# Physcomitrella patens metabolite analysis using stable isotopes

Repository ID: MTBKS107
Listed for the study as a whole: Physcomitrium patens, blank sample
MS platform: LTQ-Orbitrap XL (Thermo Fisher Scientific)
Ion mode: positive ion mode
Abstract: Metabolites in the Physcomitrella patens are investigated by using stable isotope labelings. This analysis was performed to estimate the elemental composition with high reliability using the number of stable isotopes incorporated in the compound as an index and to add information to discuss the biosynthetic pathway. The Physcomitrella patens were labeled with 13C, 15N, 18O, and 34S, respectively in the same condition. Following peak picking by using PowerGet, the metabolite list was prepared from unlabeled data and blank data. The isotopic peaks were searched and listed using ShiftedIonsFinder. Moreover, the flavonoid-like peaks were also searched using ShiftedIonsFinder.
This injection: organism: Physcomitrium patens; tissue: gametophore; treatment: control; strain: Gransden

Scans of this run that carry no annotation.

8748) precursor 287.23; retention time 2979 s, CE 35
200.11   999
132.04   660
182.21   548
86.08   446
241.30   390
130.02   329
269.24   261
228.18   204
126.16   94
112.14   86
144.04   81
287.29   76
227.24   64
231.06   56
217.04   46
259.27   43
189.01   41
257.25   36
140.18   36
173.33   35
243.09   33
147.15   30
242.05   29
188.33   28
202.36   27
97.01   27
159.28   27
215.80   26
203.18   26
109.03   25
168.14   25
266.40   22
245.37   22
196.05   21
272.26   21

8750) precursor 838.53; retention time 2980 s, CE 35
820.39   999
821.42   597
819.39   130
534.39   125
544.42   124
802.63   119
641.43   83
675.42   69
659.17   68
526.28   54
676.24   54
543.33   49
818.31   48
637.44   47
677.69   42
674.61   37
625.43   37
764.40   37
803.42   35
351.18   32
527.45   31
719.31   29
545.51   27
503.45   25
657.37   25
785.45   25
501.62   24
552.41   24
507.66   24
759.76   24
754.31   23
765.54   22
640.42   21

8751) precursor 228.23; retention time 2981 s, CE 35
88.01   999
102.01   721
103.05   505
89.08   357
116.15   286
117.11   264
130.17   121
131.19   111
74.08   110
173.19   104
159.28   97
145.14   81
158.25   75
187.24   68
100.00   67
144.12   65
70.99   58
86.13   58
72.08   57
75.05   54
69.06   46
97.06   46
98.19   39
85.07   38
95.98   38
136.17   36
109.18   34
114.29   32
82.07   31
192.21   30
211.22   30
108.13   28
201.23   27
70.06   26
112.18   25
83.10   24

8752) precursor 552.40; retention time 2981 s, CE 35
534.39   999
184.16   328

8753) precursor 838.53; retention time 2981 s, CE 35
821.49   999
820.33   819
534.34   107
526.30   57
544.30   52
545.38   33
552.43   32
535.35   29
637.40   26
527.47   26
677.62   23

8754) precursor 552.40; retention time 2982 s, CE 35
535.28   999
184.09   267
185.11   58
461.25   57

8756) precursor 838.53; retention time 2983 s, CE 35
820.48   999
821.45   415
819.38   188
818.35   165
534.40   102
544.35   71
641.39   64
803.44   47
802.50   41
675.66   41
525.99   38
788.82   38
541.29   36
674.85   35
535.44   35
659.29   33
801.60   31
747.93   26
677.55   24
645.16   22
676.41   22
784.48   21

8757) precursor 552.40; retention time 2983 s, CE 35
534.42   999
184.10   345

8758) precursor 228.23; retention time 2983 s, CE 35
88.04   999
102.07   986
103.14   521
89.01   462
116.09   405
117.08   318
159.24   165
131.10   147
173.28   120
187.32   112
130.22   106
211.30   101
74.11   97
145.21   86
144.19   77
158.18   76
68.99   69
100.05   68
71.11   65
86.04   64
201.23   59
83.08   59
111.13   44
186.19   42
101.12   41
69.95   40
149.65   39
192.35   38
136.20   37
72.07   37
85.07   37
98.07   36
75.04   36
97.21   36
84.07   33
172.34   33

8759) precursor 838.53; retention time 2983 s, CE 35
820.44   999
821.40   632
534.20   101
544.37   61
552.40   58
526.36   51
535.29   48
637.61   44
545.50   29
527.42   28
751.21   25

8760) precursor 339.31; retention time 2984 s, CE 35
280.24   999
210.21   419
252.27   101
321.25   30

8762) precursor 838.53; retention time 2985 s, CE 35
820.44   999
821.44   331
819.65   251
818.43   120
675.61   81
802.41   79
641.23   77
534.42   65
552.10   44
676.79   41
658.81   40
657.56   37
748.07   33
783.88   32
526.45   30
544.40   30
801.22   25
674.85   24
637.14   20

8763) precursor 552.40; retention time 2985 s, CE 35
534.42   999
184.08   327

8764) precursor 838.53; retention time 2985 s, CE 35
820.38   999
821.45   537
534.28   97
544.33   80
526.42   37
552.45   30
535.44   22

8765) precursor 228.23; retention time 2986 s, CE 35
88.07   999
102.06   723
103.13   480
89.02   334
116.08   311
117.17   188
187.24   170
173.17   162
131.15   159
74.07   119
211.19   112
145.21   109
159.26   100
130.27   91
71.06   66
86.00   59
95.16   56
72.08   54
212.18   52
85.15   52
101.37   51
83.02   49
144.23   46
84.21   45
136.16   44
155.18   43
129.62   42
95.96   41
200.88   41
114.22   40
109.00   40
75.10   38
192.22   36
158.21   36
100.18   35
94.06   33

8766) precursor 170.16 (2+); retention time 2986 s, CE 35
252.18   999
238.23   403
59.06   386
280.28   293
57.99   233
253.32   134
60.05   128
140.62   106
266.28   73
281.17   67
239.29   47
210.27   46
182.22   36
282.39   31
268.29   25
86.12   22
225.25   22
112.68   20

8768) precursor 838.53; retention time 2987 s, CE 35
820.45   999
821.51   403
819.56   249
818.63   108
675.47   74
534.25   66
544.06   55
802.48   54
817.88   48
801.29   42
803.35   41
658.50   36
748.42   34
785.25   32
784.05   31
637.37   30
676.58   29
526.14   28
641.22   25
749.52   25
677.61   23
659.47   23
535.35   22
657.33   22
639.69   21
638.42   21
792.50   21
721.50   20

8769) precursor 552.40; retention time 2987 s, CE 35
534.40   999
184.08   320

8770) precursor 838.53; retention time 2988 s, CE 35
821.43   999
820.45   883
534.37   95
677.43   93
526.44   64
544.35   62
535.43   58
552.27   28
638.34   27
803.45   27
545.24   26
676.21   22
637.38   21

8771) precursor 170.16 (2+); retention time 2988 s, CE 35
252.20   999
238.22   387
59.03   354
58.03   261
280.25   247
253.23   170
60.01   165
140.69   108
266.31   81
281.20   74
239.32   69
210.19   46
182.25   38
282.34   25
268.25   25
112.61   25
86.06   22

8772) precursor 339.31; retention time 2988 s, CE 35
280.27   999
210.16   401
252.25   101
321.37   24
224.20   23

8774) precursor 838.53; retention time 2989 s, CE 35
820.42   999
821.50   488
819.43   329
818.35   203
534.38   140
675.49   103
676.62   79
677.62   73
801.50   64
526.45   56
802.38   55
749.25   55
544.29   50
657.30   42
641.28   40
803.30   39
783.76   33
637.50   33
658.23   32
700.31   30
625.39   29
535.31   28
739.96   27
559.23   25
587.27   25
697.28   24
607.27   23
791.38   23
519.32   23
701.14   23
784.83   22
583.50   22
541.55   21
722.43   20

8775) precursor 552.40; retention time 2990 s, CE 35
534.39   999
184.11   354

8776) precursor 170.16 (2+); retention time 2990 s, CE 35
252.26   999
238.17   390
59.06   350
280.27   328
58.09   264
60.09   165
140.72   121
253.25   89
266.31   69
239.22   53
281.25   49
182.22   41
210.18   36
282.25   31
114.08   20

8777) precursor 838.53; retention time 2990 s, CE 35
821.37   999
820.33   330
677.39   111
535.38   65
545.36   64
803.32   61
676.49   60
526.29   50
533.86   43
781.62   37
544.15   28
534.46   28
574.54   21
509.43   21

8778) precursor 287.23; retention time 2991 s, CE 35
132.07   999
200.18   959
182.16   646
86.08   628
241.25   468
269.20   384
129.99   374
228.16   262
199.47   149
144.15   119
112.11   112
126.04   92
287.08   82
227.44   81
189.13   69
242.23   59
146.14   58
88.02   48
188.21   46
159.15   45
196.10   44
229.22   42
245.10   40
97.10   40
213.15   38
251.26   37
210.10   35
278.66   33
203.13   32
272.24   30
121.08   29
175.25   27
157.79   25
173.20   25
186.35   25
183.20   23

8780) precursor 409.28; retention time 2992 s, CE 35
391.20   999
300.24   878
221.17   750
287.23   216
301.25   210
209.19   203
201.20   198
392.31   168
373.25   167
299.35   163
231.14   119
229.25   116
211.21   108
335.28   108
353.25   91
207.13   81
183.08   75
203.16   75
199.22   74
159.24   73
173.23   72
175.18   69
329.28   65
289.24   63
145.25   62
253.26   62
213.19   62
191.22   60
325.32   59
293.16   59
169.14   58
234.19   56
269.30   55
157.17   55
317.27   54
288.25   54

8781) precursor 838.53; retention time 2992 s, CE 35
820.27   999
534.14   68
676.54   47
526.50   43
675.70   35
544.44   34
802.61   28
552.26   23
658.08   22

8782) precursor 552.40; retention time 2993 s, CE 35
534.36   999
184.12   328

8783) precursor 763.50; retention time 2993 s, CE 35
601.47   999
600.81   462
745.44   385
744.55   249
583.60   223
727.26   92
582.95   78
703.09   62
617.48   47
599.65   47
726.43   43
743.85   39
690.75   38
717.36   35
618.91   34
483.94   32
712.47   32
303.02   31
256.16   30
587.41   29
228.16   28
349.23   28
625.44   26
503.23   26
679.03   26
489.37   25
456.77   25
499.17   22
511.77   22
691.82   21

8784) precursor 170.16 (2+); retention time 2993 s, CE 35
252.22   999
238.24   381
58.99   344
280.29   309
58.04   251
60.01   189
253.35   166
266.23   104
140.62   82
281.22   73
239.23   49
210.24   41
282.40   34
182.28   29
268.23   29
114.12   23
225.17   23

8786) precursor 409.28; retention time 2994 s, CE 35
391.20   999
300.27   972
221.15   785
287.26   289
209.17   226
201.20   219
301.22   215
299.40   177
373.32   156
229.16   147
231.24   135
392.33   131
335.28   113
199.24   109
211.27   108
173.18   95
353.27   93
289.27   89
207.19   88
234.12   72
282.31   72
159.10   69
213.16   69
145.06   69
157.15   68
191.21   67
263.29   67
329.36   65
183.26   63
175.25   60
203.20   60
165.14   59
163.22   58
288.27   58
147.21   57
169.28   54

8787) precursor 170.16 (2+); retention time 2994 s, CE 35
252.22   999
238.30   430
280.28   351
59.01   335
58.00   256
60.04   174
253.24   156
140.73   123
266.33   82
281.24   80
282.27   42
182.15   40
210.20   37
239.28   32
114.15   22
268.26   21

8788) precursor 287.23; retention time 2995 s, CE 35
200.01   999
132.16   741
182.15   507
241.21   451
86.01   372
130.14   340
228.24   306
269.20   294
126.04   82
144.14   77
146.15   64
227.29   58
189.19   56
185.14   48
196.03   47
213.16   46
187.81   45
112.06   44
229.24   42
201.33   37
231.10   36
167.93   36
272.08   34
242.31   33
121.00   30
195.05   28
97.12   28
287.07   27
219.22   26
173.16   25
123.20   25
215.55   24
87.98   24
209.32   24
203.20   22
149.02   21

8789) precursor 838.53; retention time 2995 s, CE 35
820.55   999
819.81   256
676.43   178
534.22   75
544.36   70
675.34   50
526.39   45
801.95   43
791.67   37
778.53   31
784.40   29
445.59   28
694.50   27
678.67   26
802.80   22
386.19   22
756.82   22
395.07   21
651.33   20

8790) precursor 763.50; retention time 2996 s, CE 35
601.48   999
600.62   711
745.47   397
744.52   392
583.38   329
621.44   131
599.54   128
521.66   68
635.41   61
727.50   61
544.98   55
574.84   49
649.55   48
690.42   42
718.02   42
227.37   40
307.41   40
663.19   37
523.98   36
535.64   36
587.26   35
653.36   35
717.03   34
660.56   32
538.51   32
384.12   30
591.44   29
508.37   29
627.43   29
726.53   29
509.35   28
457.82   26
703.32   26
490.30   23
465.41   23
582.27   22

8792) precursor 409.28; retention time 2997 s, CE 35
391.23   999
300.24   976
221.17   903
201.16   288
301.22   252
287.31   216
299.41   207
209.18   197
392.29   181
229.28   151
373.38   132
335.41   130
211.28   109
231.17   104
329.24   103
199.24   100
353.15   95
289.32   90
281.15   90
263.22   90
213.16   89
173.15   87
183.17   81
191.17   79
207.17   78
175.20   78
157.29   77
288.22   76
253.12   74
145.16   74
317.30   73
165.15   71
203.27   69
147.19   69
243.12   68
159.21   68

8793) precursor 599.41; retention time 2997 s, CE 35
581.41   999
507.49   227
377.33   213
221.13   192
563.31   189
431.43   186
233.26   171
541.42   153
417.34   143
209.30   119
459.45   108
383.37   102
273.04   83
365.30   82
391.46   82
401.24   72
373.32   68
557.46   68
261.04   65
523.40   63
287.24   62
249.32   61
247.25   59
285.34   57
325.32   57
413.36   55
299.41   53
339.41   53
197.10   53
235.31   51
364.40   50
525.37   49
379.41   48
375.34   44
225.21   44
389.29   43

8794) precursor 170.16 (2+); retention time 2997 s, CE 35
252.23   999
238.23   382
59.04   367
280.31   356
58.05   263
59.99   141
253.39   123
140.59   121
266.24   88
281.27   63
182.22   38
210.30   37
282.25   36
239.29   31
153.23   21
112.62   20

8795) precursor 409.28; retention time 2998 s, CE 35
392.30   999
301.22   617
222.13   249
300.26   244
288.29   205
221.07   201
202.17   148
201.17   136
374.28   106
287.20   104
354.23   98
210.24   92
336.33   86
229.23   83
230.22   75
232.25   71
335.55   71
282.21   70
209.16   69
212.17   66
330.32   65
231.19   62
159.17   62
326.26   61
207.21   59
290.25   58
244.18   55
235.27   52
308.34   51
145.22   49
173.20   48
214.26   48
200.18   47
213.26   46
174.06   43
302.31   43
